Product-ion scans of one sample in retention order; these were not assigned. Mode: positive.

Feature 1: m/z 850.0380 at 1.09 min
125.9906 45
234.9651 35
245.9335 38
338.9284 32
422.9648 37
543.9580 33
593.0269 32
606.7744 33
675.9908 38
807.9952 100

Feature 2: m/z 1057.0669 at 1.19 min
136.0660 63
435.2928 49
621.7608 33
706.2213 30
943.5801 37
943.9991 100
944.9590 37
1022.0053 41
1030.9523 30
1039.9253 30

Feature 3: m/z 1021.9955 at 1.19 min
107.9660 48
430.2784 33
565.9714 37
591.7286 33
624.7224 33
673.2908 58
730.7516 43
882.1996 36
943.9890 100
944.9611 36

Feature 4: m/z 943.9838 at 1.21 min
156.1059 22
165.9220 22
258.0848 19
310.8895 18
508.0103 20
578.6752 15
601.7297 16
634.8369 33
647.1932 22
943.9819 100

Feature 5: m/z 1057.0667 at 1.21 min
113.0396 23
136.0699 89
154.0808 26
240.9274 28
504.9554 23
521.7808 26
771.6845 23
859.0195 23
943.9972 100
945.0103 36

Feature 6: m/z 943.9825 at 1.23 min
390.8858 51
436.4766 36
437.2629 31
485.7302 52
623.8911 39
670.7979 32
676.8998 45
706.6226 57
803.6631 38
943.9703 100

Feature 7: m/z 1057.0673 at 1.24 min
114.8732 17
136.0709 64
139.0094 18
168.9481 23
460.1294 16
523.1362 16
643.7440 21
653.7470 18
943.9958 100
945.0134 42

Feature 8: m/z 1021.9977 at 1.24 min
672.4846 18
712.8318 27
718.8228 16
719.2070 35
778.5831 15
943.1938 31
944.0021 100
944.9996 25
945.9889 40
1003.9624 29

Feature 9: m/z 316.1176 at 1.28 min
103.0533 46
105.0450 39
105.0709 45
112.9993 39
121.0226 41
126.0062 41
148.1354 50
154.0125 87
207.1549 39
260.0578 100

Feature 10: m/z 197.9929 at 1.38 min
88.0485 26
120.9504 38
134.9491 46
138.9507 39
156.9596 31
174.9646 100
175.9739 19
180.0796 23

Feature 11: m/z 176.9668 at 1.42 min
72.9940 57
106.9940 32
116.9281 26
136.9520 50
138.9625 36
140.1099 50
156.9583 100
157.9616 44

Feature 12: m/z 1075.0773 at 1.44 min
154.0922 100
155.1028 34
156.1109 35
157.0822 31
508.0642 35
606.9653 20
609.1642 20
657.9113 30
757.6989 21
1020.9743 23

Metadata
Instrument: maXis
Extract: methanol
Dose: 10 µM
Run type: standard
Project: NIH Pharmacologically Active Library
